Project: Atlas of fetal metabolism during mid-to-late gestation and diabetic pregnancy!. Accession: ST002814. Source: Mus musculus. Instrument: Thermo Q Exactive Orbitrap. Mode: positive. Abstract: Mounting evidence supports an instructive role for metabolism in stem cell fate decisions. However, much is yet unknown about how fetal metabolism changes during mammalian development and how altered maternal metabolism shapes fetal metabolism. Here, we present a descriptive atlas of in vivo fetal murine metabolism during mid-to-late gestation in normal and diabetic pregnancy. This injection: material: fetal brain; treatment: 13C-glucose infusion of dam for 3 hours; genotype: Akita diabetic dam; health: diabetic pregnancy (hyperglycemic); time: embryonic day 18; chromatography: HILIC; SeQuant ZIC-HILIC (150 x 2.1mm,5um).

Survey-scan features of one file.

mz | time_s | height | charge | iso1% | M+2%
327.2344 | 598 | 1.5e4 | - | - | -
565.2095 | 598 | 1.2e4 | - | - | -
117.0658 | 598 | 1.2e4 | - | - | -
206.0547 | 598 | 1.2e4 | - | - | -
282.2205 | 598 | 1.1e4 | - | - | -
291.0813 | 605 | 1.2e5 | - | - | -
617.1537 | 605 | 5.4e4 | - | - | -
554.1400 | 605 | 4.4e4 | - | - | -
917.2469 | 605 | 3.3e4 | - | - | -
542.1264 | 605 | 1.8e4 | - | - | -
277.1982 | 605 | 1.1e4 | - | - | -
112.0506 | 605 | 1.1e4 | - | - | -
164.0913 | 605 | 1.0e4 | - | - | -
439.2094 | 605 | 9.3e3 | - | - | -
218.1380 | 605 | 9.0e3 | - | - | -
238.0371 | 608 | 9.9e4 | - | - | -
147.1124 | 608 | 4.4e4 | - | - | -
313.0628 | 608 | 3.8e4 | - | - | -
257.1484 | 608 | 3.4e4 | - | - | -
238.1792 | 608 | 1.5e4 | - | - | -
184.0646 | 608 | 8.9e3 | - | - | -
309.1644 | 611 | 1.0e5 | 1 | 17 | -
308.0812 | 611 | 9.8e4 | - | - | -
669.0767 | 611 | 7.0e4 | 1 | 47 | 50
382.1990 | 611 | 5.6e4 | - | - | -
399.1431 | 611 | 5.0e4 | 1 | 25 | -
657.1215 | 611 | 4.8e4 | 1 | 28 | -
651.1104 | 611 | 4.1e4 | - | - | -
824.2429 | 611 | 2.3e4 | - | - | -
613.5571 | 611 | 2.3e4 | - | - | -
70.5705 | 611 | 2.0e4 | - | - | -
754.1757 | 611 | 1.7e4 | - | - | -
284.0520 | 611 | 1.2e4 | - | - | -
653.1086 | 611 | 1.0e4 | - | - | -
250.0500 | 614 | 1.2e5 | - | - | -
277.1019 | 614 | 7.9e4 | - | - | -
590.0873 | 614 | 7.8e4 | 1 | 25 | -
355.0174 | 614 | 6.2e4 | - | - | -
746.0957 | 614 | 6.2e4 | 1 | 28 | -
104.1175 | 614 | 4.9e4 | - | - | -
146.1648 | 614 | 3.6e4 | - | - | -
537.0969 | 614 | 3.1e4 | - | - | -
372.0440 | 614 | 2.6e4 | - | - | -
556.1359 | 614 | 1.9e4 | - | - | -
749.0772 | 614 | 1.0e4 | - | - | -
706.0810 | 614 | 1.0e4 | - | - | -
104.0786 | 618 | 1.1e5 | - | - | -
188.1150 | 618 | 7.6e4 | - | - | -
375.2221 | 618 | 6.8e4 | - | - | -
612.1250 | 618 | 2.9e4 | - | - | -
212.1392 | 618 | 2.4e4 | - | - | -
204.1469 | 618 | 2.3e4 | - | - | -
104.1019 | 618 | 1.7e4 | - | - | -
711.1240 | 621 | 9.5e4 | 1 | 23 | -
104.1100 | 621 | 9.2e4 | - | - | -
104.1030 | 621 | 7.3e4 | - | - | -
301.1512 | 621 | 5.0e4 | - | - | -
104.1118 | 621 | 4.5e4 | - | - | -
733.1051 | 621 | 4.3e4 | 1 | 34 | -
300.1907 | 621 | 3.5e4 | - | - | -
104.1133 | 621 | 3.0e4 | - | - | -
104.0987 | 621 | 2.3e4 | - | - | -
474.1736 | 621 | 1.4e4 | - | - | -
203.2264 | 621 | 1.3e4 | - | - | -
203.1400 | 621 | 1.2e4 | - | - | -
250.1791 | 621 | 7.2e3 | - | - | -
240.9243 | 621 | 6.6e3 | - | - | -
248.0755 | 624 | 9.9e4 | - | - | -
249.0707 | 624 | 5.4e4 | - | - | -
245.0759 | 624 | 3.3e4 | - | - | -
285.0683 | 624 | 2.3e4 | - | - | -
351.1384 | 624 | 1.5e4 | - | - | -
270.0573 | 624 | 1.5e4 | - | - | -
423.1814 | 624 | 1.3e4 | - | - | -
332.0524 | 624 | 1.3e4 | - | - | -
203.1191 | 624 | 9.2e3 | - | - | -
106.0499 | 624 | 7.1e3 | - | - | -
104.0953 | 628 | 1.2e5 | - | - | -
142.9382 | 628 | 8.9e4 | - | - | -
104.1035 | 628 | 7.9e4 | - | - | -
212.1246 | 628 | 5.3e4 | - | - | -
104.0922 | 628 | 2.8e4 | - | - | -
164.9200 | 628 | 2.3e4 | - | - | -
262.8870 | 628 | 2.2e4 | - | - | -
183.9647 | 628 | 1.7e4 | - | - | -
104.1143 | 628 | 1.7e4 | - | - | -
158.9120 | 628 | 1.5e4 | - | - | -
244.0227 | 628 | 1.4e4 | - | - | -
206.1516 | 628 | 1.4e4 | - | - | -
260.0004 | 628 | 1.2e4 | - | - | -
397.1008 | 628 | 1.1e4 | - | - | -
193.9876 | 628 | 9.2e3 | - | - | -
308.0714 | 628 | 7.7e3 | - | - | -
290.0713 | 628 | 6.4e3 | - | - | -
104.1197 | 631 | 5.4e4 | - | - | -
104.1002 | 631 | 3.3e4 | - | - | -
338.0290 | 631 | 2.9e4 | - | - | -
176.9610 | 631 | 2.2e4 | - | - | -
198.9427 | 631 | 1.8e4 | - | - | -
224.9780 | 631 | 1.2e4 | - | - | -
370.2322 | 631 | 7.0e3 | - | - | -
294.0574 | 634 | 1.2e4 | - | - | -
277.0312 | 634 | 8.9e3 | - | - | -
547.9697 | 638 | 8.6e4 | 1 | 24 | 18
466.0117 | 638 | 8.3e4 | 1 | 11 | -
104.0963 | 638 | 7.2e4 | - | - | -
265.1108 | 638 | 6.3e4 | 1 | 14 | -
523.9698 | 638 | 6.1e4 | - | - | -
506.9572 | 638 | 6.0e4 | 1 | 15 | -
528.9393 | 638 | 1.7e4 | - | - | -
152.0557 | 638 | 1.6e4 | - | - | -
212.1201 | 638 | 1.5e4 | - | - | -
524.9539 | 638 | 1.5e4 | - | - | -
507.0264 | 638 | 1.4e4 | - | - | -
655.1170 | 638 | 1.2e4 | - | - | -
604.9183 | 638 | 9.5e3 | - | - | -
541.9806 | 638 | 9.2e3 | - | - | -
206.1019 | 638 | 7.9e3 | - | - | -
330.2012 | 638 | 7.3e3 | - | - | -
626.9006 | 638 | 7.0e3 | - | - | -
308.0303 | 638 | 6.7e3 | - | - | -
202.1068 | 638 | 6.5e3 | - | - | -
93.0653 | 638 | 6.1e3 | - | - | -
484.9738 | 642 | 9.4e4 | 1 | 12 | -
212.1786 | 642 | 6.3e4 | - | - | -
506.9420 | 642 | 3.0e4 | - | - | -
296.0966 | 642 | 2.5e4 | - | - | -
564.9961 | 642 | 2.2e4 | - | - | -
117.1022 | 642 | 1.7e4 | - | - | -
563.9472 | 642 | 1.3e4 | - | - | -
297.0998 | 642 | 1.1e4 | - | - | -
569.9516 | 642 | 1.1e4 | - | - | -
118.0514 | 642 | 9.7e3 | - | - | -
561.9671 | 642 | 8.6e3 | - | - | -
118.1001 | 642 | 8.6e3 | - | - | -
528.9227 | 642 | 8.0e3 | - | - | -
308.1470 | 642 | 7.8e3 | - | - | -
213.1306 | 642 | 7.6e3 | - | - | -
180.1014 | 642 | 6.6e3 | - | - | -
231.1427 | 642 | 6.3e3 | - | - | -
213.1116 | 642 | 5.9e3 | - | - | -
217.0222 | 645 | 1.8e5 | - | - | -
216.0188 | 645 | 1.8e5 | - | - | -
212.0609 | 645 | 1.0e5 | - | - | -
230.9894 | 645 | 9.0e4 | - | - | -
212.0681 | 645 | 8.9e4 | - | - | -
211.0638 | 645 | 8.4e4 | - | - | -
297.0556 | 645 | 5.9e4 | - | - | -
218.0255 | 645 | 5.6e4 | - | - | -
606.0821 | 645 | 5.1e4 | 1 | 44 | -
232.9962 | 645 | 3.4e4 | - | - | -
231.9926 | 645 | 3.1e4 | - | - | -
213.0703 | 645 | 3.0e4 | - | - | -
205.1291 | 645 | 2.8e4 | - | - | -
298.0589 | 645 | 2.5e4 | - | - | -
256.0293 | 645 | 2.2e4 | - | - | -
193.0337 | 645 | 2.0e4 | - | - | -
219.0293 | 645 | 2.0e4 | - | - | -
608.0886 | 645 | 1.8e4 | - | - | -
224.0755 | 645 | 1.7e4 | - | - | -
609.0921 | 645 | 1.6e4 | - | - | -
487.9943 | 645 | 1.5e4 | - | - | -
239.0039 | 645 | 1.3e4 | - | - | -
274.0396 | 645 | 1.1e4 | - | - | -
162.1120 | 645 | 9.4e3 | - | - | -
612.1029 | 645 | 9.2e3 | - | - | -
384.2197 | 645 | 5.8e3 | - | - | -
212.0128 | 648 | 1.0e5 | - | - | -
368.0396 | 648 | 4.9e4 | - | - | -
264.0705 | 648 | 4.5e4 | - | - | -
236.9975 | 648 | 3.0e4 | - | - | -
385.0662 | 648 | 2.5e4 | - | - | -
299.0621 | 648 | 2.5e4 | - | - | -
286.0523 | 648 | 2.3e4 | - | - | -
278.0110 | 648 | 1.7e4 | - | - | -
218.1493 | 648 | 1.6e4 | - | - | -
390.0214 | 648 | 1.5e4 | - | - | -
238.0008 | 648 | 1.2e4 | - | - | -
171.0527 | 648 | 9.0e3 | - | - | -
225.1225 | 648 | 7.0e3 | - | - | -
253.1792 | 648 | 6.1e3 | - | - | -
245.1489 | 648 | 5.9e3 | - | - | -
406.1440 | 652 | 7.7e4 | - | - | -
243.1366 | 652 | 2.0e4 | - | - | -
195.0646 | 652 | 8.3e3 | - | - | -
249.1953 | 652 | 6.2e3 | - | - | -
341.0019 | 655 | 1.1e5 | 1 | 17 | 12
189.2274 | 655 | 3.4e4 | - | - | -
344.0121 | 655 | 1.4e4 | - | - | -
243.0256 | 655 | 1.3e4 | - | - | -
347.0219 | 655 | 1.3e4 | - | - | -
189.1230 | 655 | 1.2e4 | - | - | -
104.0591 | 655 | 1.2e4 | - | - | -
171.0877 | 655 | 1.0e4 | - | - | -
209.1280 | 655 | 7.6e3 | - | - | -
213.0639 | 655 | 7.5e3 | - | - | -
160.1328 | 655 | 6.6e3 | - | - | -
298.1862 | 659 | 1.4e5 | 1 | 14 | -
86.0604 | 659 | 9.9e4 | - | - | -
483.9901 | 659 | 9.0e4 | 1 | 9 | -
